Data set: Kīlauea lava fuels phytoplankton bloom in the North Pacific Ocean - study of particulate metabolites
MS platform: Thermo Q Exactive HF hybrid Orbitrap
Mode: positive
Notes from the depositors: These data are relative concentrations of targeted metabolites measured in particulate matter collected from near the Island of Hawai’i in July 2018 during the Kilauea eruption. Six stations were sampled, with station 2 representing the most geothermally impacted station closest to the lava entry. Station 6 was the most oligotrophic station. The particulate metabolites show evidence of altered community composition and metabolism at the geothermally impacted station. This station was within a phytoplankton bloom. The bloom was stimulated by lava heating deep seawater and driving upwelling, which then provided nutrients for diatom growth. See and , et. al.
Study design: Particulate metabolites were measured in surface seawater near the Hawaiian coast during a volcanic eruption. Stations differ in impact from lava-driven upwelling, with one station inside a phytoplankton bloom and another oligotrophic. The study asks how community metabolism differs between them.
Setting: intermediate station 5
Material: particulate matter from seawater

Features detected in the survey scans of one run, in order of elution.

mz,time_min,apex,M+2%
473.2133,1.28,6.1e4,-
162.0148,1.28,3.7e4,-
128.1071,1.28,3.3e4,-
123.0490,1.28,3.2e4,-
200.9909,1.29,4.6e4,-
135.0805,1.29,4.0e4,-
153.9933,1.29,3.5e4,-
111.0920,1.29,3.3e4,-
139.0754,1.29,1.3e5,-
110.5220,1.29,1.2e5,-
271.2016,1.29,8.0e4,-
99.0139,1.29,6.9e4,-
388.2191,1.29,4.7e4,-
233.9595,1.29,3.6e4,-
215.9933,1.29,3.3e4,-
94.5461,1.30,2.9e5,-
143.1067,1.30,2.8e5,-
183.0992,1.30,2.7e5,-
160.0226,1.30,5.7e4,-
125.9612,1.30,5.1e4,-
117.9547,1.30,3.7e4,-
99.0445,1.30,2.3e5,-
284.2068,1.30,2.0e5,-
257.8886,1.30,3.6e4,-
111.0124,1.30,3.5e4,-
273.1268,1.30,3.3e4,-
239.1489,1.31,6.4e5,-
256.1754,1.31,1.9e5,-
125.0963,1.31,1.8e5,-
131.9299,1.31,1.4e5,-
253.1182,1.31,8.2e4,-
172.9962,1.31,3.6e4,-
177.9461,1.31,3.5e4,-
176.9274,1.31,3.3e4,-
345.2021,1.31,6.2e4,-
213.2833,1.31,4.3e4,-
214.9002,1.31,3.8e4,-
99.0140,1.32,6.3e4,-
173.9594,1.32,3.9e4,-
231.1202,1.32,3.8e4,-
244.9468,1.32,3.7e4,-
126.9556,1.32,3.4e4,-
110.5220,1.32,1.5e5,-
201.1098,1.32,1.2e5,-
183.9882,1.32,5.6e4,-
105.0703,1.32,3.6e4,-
268.1041,1.33,2.4e5,-
213.1961,1.33,1.6e5,-
290.0860,1.33,7.3e4,-
253.1282,1.33,4.4e4,-
275.1102,1.33,1.3e5,-
223.1077,1.33,6.8e4,-
200.9910,1.33,4.8e4,-
168.0098,1.33,4.1e4,-
245.0955,1.33,3.4e4,-
310.1398,1.34,7.9e4,-
142.0976,1.34,4.6e4,-
116.1437,1.34,3.8e4,-
161.9695,1.34,3.8e4,-
167.0688,1.34,3.8e4,-
169.5638,1.35,4.3e4,-
104.1074,1.35,4.0e4,-
234.0675,1.35,3.7e4,-
174.9567,1.35,1.0e5,-
291.0845,1.35,5.2e4,-
162.0023,1.35,3.6e4,-
257.5894,1.35,3.4e4,-
141.9835,1.36,9.5e4,-
246.0544,1.36,6.0e4,-
125.0711,1.36,4.5e4,-
194.0097,1.36,4.0e4,-
162.0149,1.36,3.3e4,-
232.1544,1.36,1.8e5,-
180.5746,1.36,7.0e4,-
98.0605,1.36,5.9e4,-
179.0637,1.36,3.8e4,-
127.0504,1.37,2.0e5,-
271.2017,1.37,1.1e5,-
265.0796,1.37,7.8e4,-
150.0852,1.37,6.2e4,-
126.9556,1.37,4.2e4,-
122.0603,1.37,1.8e5,-
160.0225,1.37,5.1e4,-
297.8975,1.37,3.4e4,-
99.0141,1.38,8.1e4,-
208.1332,1.38,6.0e4,-
183.9884,1.38,5.9e4,-
200.9912,1.38,5.0e4,-
117.9548,1.39,4.1e4,-
237.1235,1.40,7.9e4,-
256.6338,1.40,7.1e4,-
95.5460,1.40,5.5e4,-
110.5220,1.40,1.4e5,-
184.9610,1.40,4.6e4,-
276.9131,1.40,3.7e4,-
94.5464,1.41,2.7e5,-
210.0816,1.41,4.9e4,-
295.1290,1.41,4.1e4,-
345.2022,1.41,1.5e5,-
214.9006,1.41,3.2e4,-
